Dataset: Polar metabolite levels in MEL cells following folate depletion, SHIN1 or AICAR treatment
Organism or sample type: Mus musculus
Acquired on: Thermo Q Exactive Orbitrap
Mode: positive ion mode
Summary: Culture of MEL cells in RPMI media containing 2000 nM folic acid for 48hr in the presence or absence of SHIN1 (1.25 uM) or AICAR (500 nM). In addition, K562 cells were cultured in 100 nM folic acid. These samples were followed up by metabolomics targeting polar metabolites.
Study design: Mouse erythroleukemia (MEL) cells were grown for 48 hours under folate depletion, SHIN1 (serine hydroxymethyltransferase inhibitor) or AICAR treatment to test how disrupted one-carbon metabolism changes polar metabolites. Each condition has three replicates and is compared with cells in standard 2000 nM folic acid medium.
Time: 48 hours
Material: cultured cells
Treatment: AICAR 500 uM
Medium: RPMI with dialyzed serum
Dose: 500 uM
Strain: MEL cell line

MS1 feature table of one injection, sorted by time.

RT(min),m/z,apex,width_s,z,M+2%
2.32,277.103,1.1e6,16,-,-
2.32,196.097,8.1e5,12,-,-
2.32,212.128,7.0e5,12,-,-
2.32,137.035,6.1e5,9,-,-
2.32,245.113,5.9e5,17,-,-
2.32,207.038,5.5e5,6,-,-
2.32,754.573,5.4e5,10,-,-
2.32,358.207,3.9e5,7,-,-
2.32,400.086,3.2e5,4,-,-
2.32,379.098,3.1e5,4,-,-
2.32,369.104,3.0e5,4,-,-
2.32,420.114,2.9e5,7,-,-
2.32,293.098,2.8e5,10,-,-
2.34,157.025,2.3e6,12,-,-
2.34,785.652,1.5e6,56,-,-
2.34,259.022,1.3e6,10,-,-
2.34,186.053,1.3e6,10,-,-
2.34,799.670,1.1e6,60,1,-
2.34,188.064,1.1e6,10,-,-
2.34,245.064,5.3e5,23,-,-
2.34,766.573,5.1e5,10,-,-
2.34,388.099,4.2e5,7,-,-
2.34,729.591,2.8e5,6,-,-
2.37,465.141,7.4e5,4,-,-
2.37,211.144,5.4e5,16,-,-
2.37,842.663,5.1e5,30,-,-
2.37,183.040,4.4e5,7,-,-
2.37,348.104,4.3e5,4,-,-
2.37,126.042,4.1e5,6,-,-
2.37,264.089,3.9e5,4,-,-
2.37,262.129,3.4e5,7,-,-
2.37,291.082,3.2e5,4,-,-
2.37,362.072,3.0e5,16,-,-
2.39,212.150,1.0e6,13,-,-
2.39,214.091,6.2e5,23,-,-
2.39,217.105,6.0e5,12,-,-
2.39,103.039,3.4e5,12,-,-
2.41,117.055,2.1e6,20,-,-
2.41,648.629,1.3e6,39,-,-
2.41,227.139,1.2e6,39,-,-
2.41,174.076,1.0e6,14,-,-
2.41,331.114,9.8e5,22,1,-
2.41,463.106,8.1e5,10,-,-
2.41,233.113,3.7e5,10,-,-
2.42,262.092,2.2e6,16,1,-
2.42,333.093,6.4e5,17,1,-
2.44,258.109,2.3e6,14,1,-
2.44,100.076,2.0e6,14,-,-
2.44,142.069,2.0e6,13,-,-
2.44,172.061,1.9e6,24,-,-
2.44,270.109,1.3e6,17,1,-
2.44,147.074,1.3e6,12,-,-
2.44,324.080,6.8e5,16,-,-
2.44,206.103,6.1e5,13,-,-
2.44,167.118,5.0e5,12,-,-
2.44,305.050,5.0e5,14,-,-
2.44,87.052,4.9e5,9,-,-
2.44,331.077,4.4e5,12,-,-
2.44,690.507,4.2e5,6,-,-
2.44,233.077,4.2e5,13,-,-
2.44,324.129,4.1e5,10,-,-
2.44,182.056,3.9e5,12,-,-
2.44,307.113,3.9e5,17,-,-
2.44,249.040,3.7e5,10,-,-
2.44,706.572,3.4e5,9,-,-
2.44,170.081,3.0e5,6,-,-
2.46,146.045,4.9e5,14,-,-
2.46,194.056,3.4e5,9,-,-
2.46,346.311,2.9e5,4,-,-
2.49,273.072,1.7e6,19,-,-
2.49,222.087,5.7e5,17,-,-
2.49,348.093,5.7e5,26,1,-
2.49,263.076,5.1e5,10,-,-
2.49,321.093,4.2e5,7,-,-
2.49,222.061,3.7e5,6,-,-
2.49,172.024,3.3e5,9,-,-
2.49,316.066,2.7e5,6,-,-
2.51,228.123,2.2e6,17,-,-
2.51,169.134,2.0e6,16,-,-
2.51,139.087,1.6e6,10,-,-
2.51,184.061,1.3e6,26,-,-
2.51,257.113,8.3e5,18,-,-
2.51,787.665,7.8e5,60,-,-
2.51,143.045,6.4e5,9,-,-
2.51,288.119,6.0e5,26,-,-
2.51,343.114,5.7e5,15,1,-
2.51,754.573,5.6e5,17,-,-
2.51,190.108,5.5e5,24,-,-
2.51,182.045,5.4e5,14,-,-
2.51,174.113,5.0e5,13,-,-
2.51,200.092,4.9e5,16,-,-
2.51,303.119,4.8e5,23,-,-
2.51,244.043,4.6e5,13,-,-
2.51,166.061,4.1e5,10,-,-
2.51,91.054,3.9e5,9,-,-
2.51,753.562,3.7e5,9,-,-
2.51,143.082,3.4e5,9,-,-
2.51,234.156,3.2e5,16,-,-
2.51,840.646,2.7e5,7,-,-
2.51,291.071,2.6e5,6,-,-
